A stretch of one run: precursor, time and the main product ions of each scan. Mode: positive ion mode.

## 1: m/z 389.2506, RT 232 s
m/e, abundance
67.071, 0.04
104.071, 0.08
105.066, 0.05
363.355, 0.05
389.250, 1.00

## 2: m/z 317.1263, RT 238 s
m/e, abundance
59.993, 0.05
85.065, 0.05
88.016, 0.06
91.865, 0.08
91.870, 0.08
130.835, 0.06
165.916, 0.06
211.113, 0.06
284.721, 0.07
297.726, 0.06
299.101, 0.15
317.127, 1.00

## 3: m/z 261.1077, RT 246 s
m/e, abundance
67.054, 0.06
69.091, 0.05
79.011, 0.04
91.054, 0.08
119.086, 0.08
133.101, 0.06
158.952, 0.05
176.943, 0.05
215.143, 0.06
243.096, 0.07
251.122, 0.14
261.107, 1.00

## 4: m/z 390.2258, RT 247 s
m/e, abundance
55.055, 0.11
91.868, 0.10
97.879, 0.11
149.024, 0.14
269.870, 0.12
272.201, 0.35
290.211, 0.36
291.217, 0.12
319.156, 0.13
378.079, 0.13
390.224, 1.00

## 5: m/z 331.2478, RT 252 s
m/e, abundance
90.994, 0.28
100.076, 0.26
135.935, 0.25
196.146, 0.32
210.963, 0.31
243.068, 0.31
270.054, 0.33
276.281, 0.31
286.831, 0.32
313.137, 0.63
315.050, 1.00
316.053, 0.37

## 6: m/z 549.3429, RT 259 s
m/e, abundance
123.041, 0.01
197.057, 0.01
227.154, 0.03
241.171, 0.02
285.161, 0.03
299.141, 0.01
299.175, 0.36
300.183, 1.00
301.188, 0.11
424.260, 0.09
425.267, 0.13
426.273, 0.02
454.837, 0.01
549.342, 0.31

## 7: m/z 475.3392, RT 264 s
m/e, abundance
123.041, 0.15
137.057, 0.09
464.379, 0.08
475.342, 1.00

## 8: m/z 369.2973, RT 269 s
m/e, abundance
66.011, 0.06
67.007, 0.04
68.898, 0.05
106.032, 0.05
107.085, 0.07
219.116, 0.05
287.276, 0.05
369.298, 1.00

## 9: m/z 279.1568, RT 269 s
m/e, abundance
55.055, 0.04
67.054, 0.06
95.086, 0.07
107.086, 0.06
109.102, 0.06
121.009, 0.05
149.023, 0.15
175.180, 0.06
239.236, 0.06
267.734, 0.05
279.157, 1.00

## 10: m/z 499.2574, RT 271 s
m/e, abundance
90.874, 0.02
153.052, 0.02
213.079, 0.04
236.299, 0.02
243.859, 0.02
251.096, 0.06
261.108, 0.05
269.106, 0.38
287.117, 0.95
288.119, 0.04
305.127, 1.00
306.130, 0.09
393.118, 0.02
499.257, 0.41

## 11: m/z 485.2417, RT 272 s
m/e, abundance
227.059, 0.14
245.068, 0.10
255.090, 0.13
269.106, 0.13
273.074, 0.09
273.101, 1.00
274.105, 0.08
285.273, 0.06
287.117, 0.46
291.111, 0.39
295.286, 0.06
305.128, 0.45
396.831, 0.08
485.236, 0.44

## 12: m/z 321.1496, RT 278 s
m/e, abundance
75.922, 0.01
95.086, 0.02
109.064, 0.01
133.101, 0.01
139.048, 0.01
147.117, 0.02
185.032, 0.01
258.159, 0.11
259.165, 0.03
290.149, 0.34
291.153, 0.03
300.914, 0.01
303.232, 0.01
321.149, 1.00

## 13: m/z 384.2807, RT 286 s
m/e, abundance
85.868, 0.09
91.867, 0.13
110.098, 0.11
241.123, 0.12
366.222, 0.13
384.282, 1.00

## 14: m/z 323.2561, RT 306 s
m/e, abundance
81.070, 0.07
109.101, 0.06
158.039, 0.07
167.075, 0.06
265.104, 0.08
292.889, 0.06
312.247, 0.06
319.938, 0.07
323.256, 1.00

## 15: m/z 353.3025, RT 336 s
m/e, abundance
91.867, 0.07
181.083, 0.12
353.303, 1.00

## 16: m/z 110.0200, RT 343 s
m/e, abundance
67.055, 0.04
67.935, 0.01
72.937, 0.03
77.999, 0.08
79.054, 0.01
81.070, 0.04
86.006, 0.03
87.004, 1.00
88.004, 0.03
90.948, 0.03
96.009, 0.11
97.010, 0.02
105.003, 0.01

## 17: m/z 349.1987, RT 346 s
m/e, abundance
82.867, 0.03
87.045, 0.03
116.984, 0.04
118.955, 0.04
257.948, 0.04
349.199, 1.00

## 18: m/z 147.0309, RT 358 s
m/e, abundance
64.928, 0.02
91.054, 0.01
97.008, 0.05
119.049, 0.03
119.086, 0.02
122.019, 0.05
123.965, 0.10
124.015, 1.00
125.019, 0.01
142.026, 0.12
147.031, 0.04

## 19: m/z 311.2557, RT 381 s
m/e, abundance
56.973, 0.04
67.008, 0.04
121.142, 0.05
123.042, 0.20
135.964, 0.05
136.919, 0.05
181.084, 0.07
193.083, 0.07
229.940, 0.05
237.109, 0.15
246.254, 0.06
246.892, 0.05
311.256, 1.00

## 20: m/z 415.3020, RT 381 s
m/e, abundance
115.037, 0.34
119.086, 0.16
171.208, 0.03
240.956, 0.03
397.310, 0.08
415.303, 1.00

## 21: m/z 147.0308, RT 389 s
m/e, abundance
64.928, 0.02
78.997, 0.01
91.866, 0.01
97.008, 0.05
105.070, 0.01
106.004, 0.01
119.086, 0.03
122.019, 0.05
123.964, 0.12
124.015, 1.00
125.019, 0.01
130.029, 0.02
142.026, 0.13
147.031, 0.04

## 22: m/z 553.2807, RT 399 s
m/e, abundance
160.038, 0.04
355.755, 0.04
449.233, 0.06
522.256, 0.04
523.270, 0.15
553.285, 1.00

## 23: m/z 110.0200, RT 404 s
m/e, abundance
55.055, 0.01
67.055, 0.05
72.937, 0.03
74.998, 0.02
77.999, 0.09
79.054, 0.02
81.070, 0.04
86.007, 0.02
87.004, 1.00
88.004, 0.05
90.948, 0.03
96.009, 0.15
97.009, 0.03
105.003, 0.01

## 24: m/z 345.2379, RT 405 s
m/e, abundance
50.938, 0.06
76.039, 0.35
123.042, 0.11
137.057, 0.11
189.125, 0.07
345.239, 1.00

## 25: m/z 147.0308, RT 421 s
m/e, abundance
56.965, 0.02
64.928, 0.04
91.054, 0.02
97.008, 0.05
102.990, 0.02
105.070, 0.05
105.954, 0.02
119.086, 0.07
122.019, 0.06
123.964, 0.24
124.015, 1.00
130.029, 0.02
142.026, 0.15
147.031, 0.03

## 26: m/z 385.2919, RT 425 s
m/e, abundance
66.923, 0.05
122.105, 0.06
123.041, 0.12
184.830, 0.06
197.078, 0.09
261.882, 0.06
385.293, 1.00

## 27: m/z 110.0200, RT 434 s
m/e, abundance
67.055, 0.04
69.045, 0.02
72.937, 0.03
77.999, 0.07
79.054, 0.02
81.070, 0.04
86.006, 0.03
87.004, 1.00
88.004, 0.07
90.948, 0.03
93.045, 0.01
96.009, 0.13
97.010, 0.04
105.004, 0.02

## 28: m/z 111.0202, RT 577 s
m/e, abundance
55.055, 0.89
69.045, 0.77
69.054, 0.36
69.070, 0.44
70.040, 0.52
70.066, 0.54
81.070, 0.57
83.061, 0.60
88.004, 0.93
93.070, 1.00
97.009, 0.63

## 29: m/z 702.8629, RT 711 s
m/e, abundance
61.913, 0.04
90.977, 0.53
149.807, 0.05
158.964, 0.59
192.112, 0.06
226.952, 1.00
362.927, 0.16
427.163, 0.05
433.361, 0.05
486.228, 0.05
682.348, 0.06

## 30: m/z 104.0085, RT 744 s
m/e, abundance
58.066, 0.01
60.987, 0.06
62.930, 0.02
78.997, 0.16
84.960, 0.02
97.008, 1.00
99.003, 0.11

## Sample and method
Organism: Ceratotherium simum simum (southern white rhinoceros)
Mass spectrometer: Q Exactive
Sample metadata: sex: female; setting: zoo; extract: methanol-water (1:1); method: C18 reverse phase, positive ESI, Q Exactive; material: feces; health: healthy; latitude and longitude as deposited: 32.88 N, 117.23 W
Study: SD Zoo - Rhino fecal samples 2019
Repository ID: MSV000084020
